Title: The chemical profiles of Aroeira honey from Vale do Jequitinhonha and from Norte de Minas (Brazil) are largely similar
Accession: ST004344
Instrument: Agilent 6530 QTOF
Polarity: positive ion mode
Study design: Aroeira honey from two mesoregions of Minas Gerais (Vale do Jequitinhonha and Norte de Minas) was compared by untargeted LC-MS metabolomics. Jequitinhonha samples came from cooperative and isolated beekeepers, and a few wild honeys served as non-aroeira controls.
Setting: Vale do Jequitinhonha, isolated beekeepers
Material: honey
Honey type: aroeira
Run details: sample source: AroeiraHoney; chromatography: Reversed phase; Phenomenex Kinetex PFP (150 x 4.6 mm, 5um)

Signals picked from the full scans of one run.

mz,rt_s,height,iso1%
397.140,604,8.0e3,26
355.173,605,7.7e3,30
271.086,605,5.9e3,-
175.087,606,1.0e4,11
121.063,606,9.7e3,-
339.135,607,8.7e5,22
361.117,607,2.9e4,20
194.081,607,6.4e3,17
206.081,607,4.9e3,-
293.129,607,1.2e4,23
383.098,607,5.2e3,25
351.105,608,2.0e4,19
481.262,609,1.4e4,22
120.081,609,1.2e4,-
309.160,611,9.0e3,22
371.168,612,1.4e4,20
420.156,615,4.9e3,31
211.131,616,2.5e4,12
337.089,617,1.2e4,18
121.051,617,6.6e3,-
324.123,617,5.9e3,-
172.039,617,1.3e4,16
247.131,618,1.5e4,17
207.138,618,1.0e4,18
123.080,618,7.7e3,11
149.096,618,5.7e3,16
421.204,618,1.1e4,24
356.110,620,6.6e3,24
106.065,620,5.4e3,-
288.124,620,4.7e3,-
149.023,620,7.4e4,8
301.141,620,5.9e4,18
226.097,620,1.5e4,24
121.063,620,1.3e4,10
923.013,620,7.9e3,-
213.102,622,6.0e3,23
922.010,622,3.8e4,-
121.051,623,7.1e3,-
149.096,624,5.2e3,16
207.138,625,9.5e3,15
284.222,626,5.0e3,25
525.288,626,1.2e4,27
183.092,627,5.4e3,-
213.044,628,1.0e4,12
355.173,628,9.1e3,23
116.107,628,9.9e4,8
247.130,628,1.1e4,21
361.147,629,9.4e3,18
239.089,635,1.0e4,11
205.016,637,1.2e4,-
251.023,638,8.7e3,-
251.125,638,5.7e3,-
121.064,638,6.3e4,12
149.059,638,1.5e4,11
465.231,638,7.0e3,27
209.114,641,6.0e3,21
189.022,642,9.1e3,-
137.059,642,5.6e3,-
455.182,642,5.1e3,-
241.044,642,7.7e3,14
569.314,643,7.7e3,28
431.101,643,5.4e3,25
314.129,643,4.6e3,-
301.141,643,1.7e5,16
149.023,643,1.5e5,9
413.266,643,1.6e4,29
106.065,643,1.4e4,-
922.011,644,5.5e4,20
297.240,644,8.2e3,-
315.155,644,7.6e3,25
329.171,644,7.1e3,-
393.298,644,6.3e3,35
121.028,644,6.3e3,-
579.293,644,5.9e3,43
133.064,644,5.5e3,-
161.059,644,5.0e3,-
283.108,646,6.8e3,-
130.065,647,9.1e3,15
223.132,651,1.6e4,18
245.115,651,6.2e3,-
205.122,651,5.1e3,-
405.173,651,6.3e3,24
121.063,651,4.9e3,15
243.120,652,7.3e3,15
121.051,653,7.0e3,-
455.181,654,1.2e4,33
106.065,655,7.0e3,-
509.257,656,6.5e3,24
385.147,657,6.2e3,-
613.341,658,5.1e3,34
303.120,659,6.4e4,17
123.080,659,1.8e4,12
165.090,659,8.3e3,-
263.128,659,5.3e3,29
319.086,659,5.1e3,26
263.126,659,5.4e3,28
245.092,664,5.3e3,-
397.140,665,4.9e3,28
369.143,667,7.8e3,24
385.146,667,7.4e3,22
347.113,667,5.8e3,-
185.114,669,1.4e4,11
273.167,669,1.1e4,18
369.132,670,8.3e3,18
353.157,671,3.3e4,17
683.325,671,7.5e3,35
449.199,671,5.0e3,24
293.128,671,1.5e4,24
553.282,671,4.7e3,-
501.187,673,1.5e4,30
106.065,677,8.0e3,-
150.026,677,5.7e3,11
355.172,681,3.9e4,19
455.181,682,1.4e4,28
230.065,684,1.4e4,-
262.015,684,8.4e3,17
235.044,684,7.0e3,25
121.063,685,1.9e5,10
371.079,685,1.0e5,18
205.015,685,7.5e4,10
355.101,685,3.2e4,35
251.021,685,2.2e4,12
393.062,685,1.2e4,21
211.032,685,7.9e3,-
537.142,685,7.3e3,37
387.052,685,7.2e3,23
235.043,685,7.2e3,25
375.147,685,6.5e3,26
193.118,685,5.7e3,-
130.063,685,5.1e3,-
246.043,686,6.2e3,-
248.076,686,4.9e3,-
265.095,687,8.9e3,29
371.166,689,4.8e3,-
218.209,689,6.8e3,12
118.063,690,2.2e5,9
146.058,690,9.7e4,11
117.055,690,1.7e4,-
281.172,691,1.5e4,18
283.143,692,5.3e3,26
314.137,694,1.2e4,-
268.131,694,4.7e3,24
139.004,695,1.2e4,8
227.057,695,4.4e4,12
415.162,695,4.3e4,25
399.184,695,2.8e4,38
211.090,695,2.1e4,16
233.074,695,1.8e4,16
209.047,695,9.7e3,-
243.029,695,7.7e3,18
437.144,695,7.5e3,25
431.135,695,5.1e3,-
625.246,695,5.1e3,36
107.083,695,4.9e3,-
421.168,695,4.8e3,34
125.094,696,1.5e4,12
225.019,696,5.2e3,25
211.063,700,8.0e3,-
109.099,700,6.1e3,12
223.128,700,5.0e3,-
130.120,702,1.9e4,9
106.063,704,6.0e3,-
122.095,704,2.8e4,-
293.127,706,1.9e4,19
393.114,707,4.9e3,20
190.999,708,8.4e4,9
327.070,708,1.4e4,32
247.999,708,8.6e3,18
121.049,708,6.5e3,-
203.051,708,4.9e3,-
309.127,708,4.8e3,-
135.042,708,6.5e4,9
343.047,708,3.4e4,21
153.052,708,1.0e4,14
216.049,708,1.0e4,-
495.096,708,7.5e3,29
237.005,708,7.2e3,-
250.036,708,5.7e3,-
234.059,708,4.9e3,-
109.063,709,2.0e4,10
283.083,709,5.8e3,20
267.117,710,2.5e4,14
106.063,712,9.7e3,-
137.057,712,9.3e3,16
301.139,712,6.0e4,19
345.150,712,1.3e4,18
107.072,713,7.0e3,-
347.082,715,6.5e3,-
293.127,716,6.2e3,25
334.105,717,1.7e4,-
375.197,718,9.2e3,23
309.129,718,5.4e3,20
323.137,719,4.1e4,23
178.084,719,9.3e3,-
277.132,719,8.2e3,19
132.079,719,5.5e3,-
305.127,719,5.2e3,-
315.148,719,4.7e3,29
351.093,719,5.3e3,-
333.103,720,7.7e4,-
367.064,720,4.7e3,25
335.103,720,5.0e3,-
377.110,721,8.9e3,-
367.164,721,7.8e3,21
335.137,721,5.7e3,26
279.160,723,1.1e4,-
135.045,724,5.6e3,-
141.959,725,2.1e4,-
267.061,725,2.2e4,-
308.089,726,3.1e4,19
125.987,726,1.9e4,-
355.129,726,8.4e3,27
122.097,726,1.1e4,-
135.044,726,7.3e3,-
110.009,727,1.3e4,-
203.053,727,1.0e4,-
185.116,727,5.2e3,-
333.105,728,4.0e4,-
128.951,729,8.3e3,-
